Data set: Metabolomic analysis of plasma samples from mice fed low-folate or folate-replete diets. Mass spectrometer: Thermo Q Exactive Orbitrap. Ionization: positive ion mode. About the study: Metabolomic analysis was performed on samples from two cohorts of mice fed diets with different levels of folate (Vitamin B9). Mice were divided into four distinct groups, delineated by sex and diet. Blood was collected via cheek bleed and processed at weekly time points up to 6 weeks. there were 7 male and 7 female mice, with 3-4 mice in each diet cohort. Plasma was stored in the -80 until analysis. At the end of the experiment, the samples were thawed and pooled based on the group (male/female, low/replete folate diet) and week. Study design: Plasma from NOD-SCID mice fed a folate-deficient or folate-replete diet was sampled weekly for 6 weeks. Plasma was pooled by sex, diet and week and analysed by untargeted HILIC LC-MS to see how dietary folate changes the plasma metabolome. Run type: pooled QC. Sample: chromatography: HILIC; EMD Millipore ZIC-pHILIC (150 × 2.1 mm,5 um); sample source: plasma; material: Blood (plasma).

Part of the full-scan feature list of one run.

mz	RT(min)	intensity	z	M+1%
171.099	17.90	1.1e6	-	-
800.810	17.90	8.3e5	-	-
928.756	17.90	7.5e5	-	-
906.774	17.90	7.4e5	-	-
625.787	17.90	7.2e5	-	-
742.756	17.90	6.9e5	-	-
274.898	17.90	5.3e5	-	-
645.810	17.90	4.7e5	-	-
780.800	17.90	4.3e5	-	-
932.701	17.90	3.4e5	-	-
817.719	17.90	3.0e5	-	-
771.781	17.90	2.9e5	-	-
848.718	17.90	2.9e5	-	-
169.980	17.90	2.7e5	-	-
413.873	17.90	2.3e5	-	-
822.792	17.92	1.0e6	-	-
413.860	17.92	9.6e5	-	-
519.839	17.92	7.8e5	-	-
539.847	17.92	7.5e5	-	-
844.773	17.92	6.7e5	-	-
603.819	17.92	6.6e5	-	-
497.855	17.92	6.3e5	-	-
718.801	17.92	5.7e5	-	-
213.110	17.92	5.6e5	-	-
884.792	17.92	5.6e5	-	-
572.804	17.92	5.0e5	-	-
464.857	17.92	4.8e5	-	-
583.810	17.92	4.8e5	-	-
709.783	17.92	4.0e5	-	-
685.827	17.92	3.8e5	-	-
740.783	17.92	3.8e5	-	-
990.755	17.92	3.7e5	-	-
811.801	17.92	3.5e5	-	-
235.128	17.92	3.4e5	-	-
455.864	17.92	3.1e5	-	-
285.029	17.92	3.0e5	-	-
939.748	17.92	2.2e5	-	-
286.928	17.92	1.7e5	-	-
150.121	17.92	1.4e5	-	-
393.863	17.94	1.1e6	-	-
623.828	17.94	9.3e5	-	-
605.792	17.94	9.3e5	-	-
561.828	17.94	9.1e5	-	-
550.838	17.94	8.3e5	-	-
634.819	17.94	7.6e5	-	-
804.757	17.94	7.6e5	-	-
466.856	17.94	7.4e5	-	-
678.768	17.94	5.5e5	-	-
601.847	17.94	5.2e5	-	-
707.809	17.94	4.8e5	-	-
727.819	17.94	4.6e5	-	-
528.856	17.94	4.6e5	-	-
813.774	17.94	4.4e5	-	-
954.682	17.94	4.3e5	-	-
667.792	17.94	4.3e5	-	-
729.792	17.94	4.1e5	-	-
950.737	17.94	4.0e5	-	-
559.855	17.94	3.6e5	-	-
802.782	17.94	3.4e5	-	-
866.756	17.94	3.3e5	-	-
976.665	17.94	3.1e5	-	-
447.347	17.94	2.9e5	-	-
793.763	17.94	2.8e5	-	-
360.878	17.94	2.8e5	-	-
248.931	17.94	2.4e5	-	-
751.772	17.94	2.2e5	-	-
708.312	17.94	2.0e5	-	-
504.849	17.94	1.9e5	-	-
795.737	17.94	1.9e5	-	-
467.343	17.94	1.8e5	-	-
107.070	17.94	1.6e5	-	-
74.068	17.94	1.6e5	-	-
219.174	17.94	1.3e5	-	-
435.855	17.96	1.1e6	-	-
782.773	17.96	8.8e5	-	-
760.791	17.96	8.1e5	-	-
711.755	17.96	8.0e5	-	-
665.819	17.96	7.1e5	-	-
826.738	17.96	6.8e5	-	-
612.836	17.96	6.5e5	-	-
477.846	17.96	5.5e5	-	-
594.803	17.96	5.3e5	-	-
749.800	17.96	4.7e5	-	-
784.733	17.96	4.4e5	-	-
791.791	17.96	3.6e5	-	-
864.782	17.96	3.4e5	-	-
519.822	17.96	2.1e5	-	-
700.766	17.96	1.8e5	-	-
542.321	17.96	1.7e5	-	-
750.301	17.96	1.4e5	-	-
87.044	17.96	1.3e5	-	-
316.920	17.96	1.2e5	-	-
380.899	17.98	1.2e6	-	-
499.828	17.98	1.2e6	-	-
526.883	17.98	7.0e5	-	-
656.801	17.98	4.8e5	-	-
643.837	17.98	4.4e5	-	-
731.751	17.98	4.3e5	-	-
128.970	17.98	4.1e5	-	-
687.800	17.98	3.9e5	-	-
